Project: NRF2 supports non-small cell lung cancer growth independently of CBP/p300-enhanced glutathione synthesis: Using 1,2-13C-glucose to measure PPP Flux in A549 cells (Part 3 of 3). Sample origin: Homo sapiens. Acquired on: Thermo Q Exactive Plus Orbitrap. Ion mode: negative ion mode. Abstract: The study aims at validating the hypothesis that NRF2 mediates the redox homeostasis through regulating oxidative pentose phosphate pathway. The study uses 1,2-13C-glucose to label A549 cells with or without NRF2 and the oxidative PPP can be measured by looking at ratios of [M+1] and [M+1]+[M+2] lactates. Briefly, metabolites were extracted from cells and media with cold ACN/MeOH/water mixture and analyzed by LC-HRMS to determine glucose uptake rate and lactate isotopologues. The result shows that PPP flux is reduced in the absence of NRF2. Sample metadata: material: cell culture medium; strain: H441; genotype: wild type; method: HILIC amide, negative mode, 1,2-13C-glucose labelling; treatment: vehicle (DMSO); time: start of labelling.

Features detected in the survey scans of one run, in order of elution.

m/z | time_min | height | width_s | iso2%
383.881 | 4.44 | 1.2e5 | 11 | -
282.384 | 4.44 | 1.1e5 | 2 | -
407.007 | 4.44 | 9.4e4 | 4 | -
307.022 | 4.44 | 8.4e4 | 3 | -
216.003 | 4.45 | 1.3e5 | 2 | -
101.059 | 4.45 | 1.2e5 | 20 | -
156.981 | 4.45 | 1.1e5 | 5 | -
330.051 | 4.45 | 1.0e5 | 8 | -
184.052 | 4.45 | 9.7e4 | 6 | -
129.026 | 4.45 | 8.9e4 | 3 | -
239.871 | 4.45 | 8.7e4 | 5 | -
228.370 | 4.45 | 8.5e4 | 4 | -
411.086 | 4.45 | 8.8e4 | 10 | -
82.258 | 4.45 | 8.7e4 | 5 | -
286.044 | 4.46 | 1.4e5 | 5 | -
364.056 | 4.46 | 1.4e5 | 6 | -
197.056 | 4.46 | 3.4e5 | 5 | -
378.386 | 4.46 | 2.0e5 | 6 | -
212.995 | 4.46 | 1.8e5 | 4 | -
205.514 | 4.46 | 1.7e5 | 4 | -
133.922 | 4.46 | 1.0e5 | 10 | -
88.003 | 4.46 | 9.8e4 | 6 | -
217.105 | 4.46 | 8.0e4 | 9 | -
169.876 | 4.47 | 2.7e5 | 2 | -
355.557 | 4.47 | 2.2e5 | 5 | -
165.514 | 4.47 | 1.1e5 | 5 | -
116.968 | 4.47 | 1.1e5 | 7 | -
237.871 | 4.47 | 1.1e5 | 7 | -
281.248 | 4.47 | 8.4e4 | 7 | -
141.070 | 4.47 | 1.9e5 | 6 | -
234.872 | 4.47 | 1.1e5 | 16 | -
557.092 | 4.47 | 1.2e5 | 2 | -
386.544 | 4.47 | 1.2e5 | 6 | -
273.891 | 4.47 | 1.0e5 | 2 | -
213.982 | 4.47 | 9.4e4 | 5 | -
155.063 | 4.47 | 7.9e4 | 9 | -
371.058 | 4.48 | 4.3e5 | 16 | -
213.973 | 4.48 | 1.2e5 | 4 | -
249.099 | 4.48 | 1.2e5 | 6 | -
100.003 | 4.48 | 1.1e5 | 17 | -
158.992 | 4.48 | 1.0e5 | 7 | -
366.066 | 4.48 | 2.0e5 | 5 | -
248.962 | 4.48 | 1.7e5 | 24 | -
343.046 | 4.48 | 1.7e5 | 7 | -
164.004 | 4.48 | 1.6e5 | 3 | -
320.572 | 4.48 | 1.1e5 | 7 | -
121.039 | 4.48 | 9.6e4 | 9 | -
420.092 | 4.48 | 9.0e4 | 7 | -
326.111 | 4.48 | 9.0e4 | 3 | -
169.876 | 4.49 | 2.8e5 | 1 | -
363.554 | 4.49 | 2.7e5 | 7 | -
125.899 | 4.49 | 2.6e5 | 4 | -
342.567 | 4.49 | 2.3e5 | 7 | -
69.008 | 4.49 | 1.7e5 | 35 | -
376.556 | 4.49 | 1.5e5 | 3 | -
217.011 | 4.49 | 1.5e5 | 4 | -
103.002 | 4.49 | 1.8e5 | 22 | -
370.730 | 4.49 | 1.6e5 | 4 | -
418.077 | 4.49 | 1.3e5 | 11 | -
375.553 | 4.50 | 1.1e6 | 6 | -
310.036 | 4.50 | 2.6e5 | 16 | -
141.010 | 4.50 | 1.8e5 | 7 | -
371.392 | 4.50 | 3.1e5 | 12 | -
248.960 | 4.50 | 1.8e5 | 46 | -
284.056 | 4.50 | 1.7e5 | 10 | -
248.846 | 4.50 | 1.3e5 | 10 | -
154.994 | 4.50 | 1.2e5 | 5 | -
225.003 | 4.50 | 8.8e4 | 7 | -
61.001 | 4.50 | 8.1e4 | 28 | -
121.024 | 4.50 | 8.1e4 | 1 | -
88.987 | 4.51 | 3.5e5 | 20 | -
242.705 | 4.51 | 3.2e5 | 6 | -
174.933 | 4.51 | 1.5e5 | 18 | -
216.992 | 4.51 | 9.3e4 | 1 | -
158.988 | 4.51 | 8.2e4 | 11 | -
169.876 | 4.51 | 2.7e5 | 2 | -
181.013 | 4.51 | 7.9e4 | 3 | -
365.565 | 4.52 | 8.0e5 | 7 | -
95.951 | 4.52 | 6.0e5 | 8 | -
125.899 | 4.52 | 2.5e5 | 2 | -
62.003 | 4.52 | 2.0e5 | 6 | -
109.039 | 4.52 | 8.4e4 | 13 | -
234.958 | 4.52 | 7.9e4 | 12 | -
730.131 | 4.52 | 1.8e5 | 6 | -
203.022 | 4.52 | 1.4e5 | 18 | -
121.024 | 4.52 | 1.1e5 | 2 | -
176.842 | 4.52 | 9.5e4 | 21 | -
300.009 | 4.52 | 8.3e4 | 7 | -
557.091 | 4.53 | 1.3e5 | 1 | -
197.902 | 4.53 | 8.5e4 | 6 | -
361.020 | 4.53 | 1.6e5 | 4 | -
125.899 | 4.54 | 2.5e5 | 1 | -
376.741 | 4.54 | 1.5e5 | 6 | -
383.733 | 4.54 | 8.3e4 | 3 | -
356.049 | 4.55 | 4.4e5 | 23 | -
416.413 | 4.55 | 1.8e5 | 6 | -
180.005 | 4.55 | 1.7e5 | 5 | -
125.042 | 4.56 | 7.8e5 | 24 | -
127.000 | 4.56 | 7.4e5 | 13 | -
369.726 | 4.56 | 1.1e5 | 1 | -
183.102 | 4.56 | 9.0e4 | 2 | -
504.759 | 4.56 | 8.9e4 | 8 | -
197.154 | 4.56 | 8.0e4 | 16 | -
121.028 | 4.56 | 7.0e5 | 86 | -
362.398 | 4.56 | 4.0e5 | 7 | -
376.406 | 4.56 | 2.4e5 | 5 | -
371.727 | 4.56 | 1.3e5 | 7 | -
372.569 | 4.56 | 1.1e5 | 4 | -
346.260 | 4.56 | 8.7e4 | 15 | -
124.040 | 4.56 | 8.0e4 | 11 | -
125.899 | 4.56 | 2.3e5 | 2 | -
130.991 | 4.56 | 2.0e5 | 11 | -
556.600 | 4.56 | 8.1e4 | 5 | -
178.972 | 4.57 | 2.3e5 | 26 | -
573.104 | 4.57 | 1.7e5 | 8 | -
225.185 | 4.57 | 9.0e4 | 3 | -
100.932 | 4.57 | 8.3e4 | 20 | -
362.733 | 4.57 | 2.0e5 | 7 | -
169.873 | 4.57 | 9.5e4 | 20 | -
311.020 | 4.58 | 4.6e5 | 26 | -
242.361 | 4.58 | 1.1e5 | 6 | -
565.112 | 4.58 | 1.1e5 | 6 | -
364.046 | 4.58 | 4.5e5 | 7 | -
159.938 | 4.58 | 1.6e5 | 23 | -
372.068 | 4.58 | 1.5e5 | 3 | -
116.923 | 4.58 | 1.3e5 | 11 | -
573.606 | 4.58 | 1.1e5 | 10 | -
407.416 | 4.59 | 2.0e5 | 9 | -
611.627 | 4.59 | 1.0e5 | 5 | -
420.092 | 4.59 | 8.4e4 | 4 | -
155.070 | 4.59 | 8.2e4 | 17 | -
169.876 | 4.59 | 2.6e5 | 2 | -
194.914 | 4.59 | 9.3e4 | 14 | -
125.899 | 4.60 | 2.7e5 | 3 | -
416.747 | 4.60 | 1.8e5 | 3 | -
363.068 | 4.60 | 1.1e5 | 5 | -
424.582 | 4.60 | 9.8e4 | 4 | -
544.603 | 4.60 | 9.7e4 | 7 | -
155.064 | 4.60 | 8.8e4 | 3 | -
314.930 | 4.60 | 4.5e5 | 73 | -
381.734 | 4.60 | 2.4e5 | 7 | -
82.028 | 4.60 | 1.5e5 | 21 | -
141.070 | 4.60 | 1.1e5 | 3 | -
414.409 | 4.60 | 1.1e5 | 4 | -
115.919 | 4.60 | 2.7e5 | 43 | -
166.022 | 4.60 | 2.3e5 | 61 | -
169.876 | 4.61 | 2.4e5 | 1 | -
189.040 | 4.61 | 1.3e5 | 7 | -
121.040 | 4.61 | 1.1e5 | 12 | -
265.043 | 4.61 | 8.7e4 | 9 | -
216.992 | 4.61 | 8.5e4 | 5 | -
611.126 | 4.61 | 8.4e4 | 14 | -
270.889 | 4.61 | 1.4e5 | 9 | -
544.102 | 4.61 | 1.3e5 | 8 | -
183.138 | 4.61 | 1.0e5 | 16 | -
407.081 | 4.62 | 2.1e5 | 6 | -
116.933 | 4.63 | 4.3e5 | 3 | -
282.299 | 4.63 | 1.3e5 | 7 | -
384.730 | 4.64 | 1.0e5 | 3 | -
125.899 | 4.64 | 2.8e5 | 2 | -
356.550 | 4.64 | 2.2e5 | 7 | -
277.074 | 4.64 | 2.2e5 | 8 | -
255.686 | 4.64 | 1.5e5 | 2 | -
116.968 | 4.64 | 1.3e5 | 3 | -
249.101 | 4.64 | 1.1e5 | 6 | -
94.979 | 4.64 | 1.1e6 | 5 | -
143.020 | 4.64 | 1.2e5 | 2 | -
141.070 | 4.64 | 1.0e5 | 3 | -
126.904 | 4.64 | 1.0e5 | 28 | -
155.063 | 4.64 | 8.4e4 | 3 | -
250.361 | 4.65 | 1.1e6 | 7 | -
237.030 | 4.65 | 7.0e5 | 6 | -
290.894 | 4.65 | 1.2e5 | 20 | -
165.050 | 4.65 | 1.0e5 | 4 | -
321.566 | 4.65 | 9.9e4 | 7 | -
245.036 | 4.65 | 9.3e4 | 9 | -
269.360 | 4.65 | 8.6e4 | 6 | -
213.706 | 4.65 | 2.5e5 | 3 | -
209.040 | 4.65 | 1.9e5 | 6 | -
387.036 | 4.65 | 1.5e5 | 4 | -
110.035 | 4.65 | 8.8e4 | 15 | -
732.118 | 4.65 | 8.1e4 | 2 | -
255.196 | 4.66 | 8.3e4 | 27 | -
237.364 | 4.66 | 2.7e5 | 6 | -
199.043 | 4.66 | 1.6e5 | 8 | -
116.923 | 4.66 | 1.2e5 | 7 | -
384.032 | 4.66 | 1.2e5 | 2 | -
143.020 | 4.66 | 1.1e5 | 2 | -
276.941 | 4.66 | 1.1e5 | 23 | -
505.424 | 4.66 | 8.4e4 | 1 | -
377.403 | 4.67 | 3.0e5 | 6 | -
577.097 | 4.67 | 9.0e4 | 5 | -
244.357 | 4.67 | 3.7e5 | 4 | -
60.019 | 4.67 | 2.6e5 | 2 | -
368.058 | 4.67 | 1.4e5 | 3 | -
140.962 | 4.67 | 9.1e4 | 18 | -
225.186 | 4.67 | 7.9e4 | 34 | -
228.370 | 4.68 | 5.9e5 | 6 | -
321.064 | 4.68 | 2.8e5 | 6 | -
566.107 | 4.68 | 2.5e5 | 7 | -
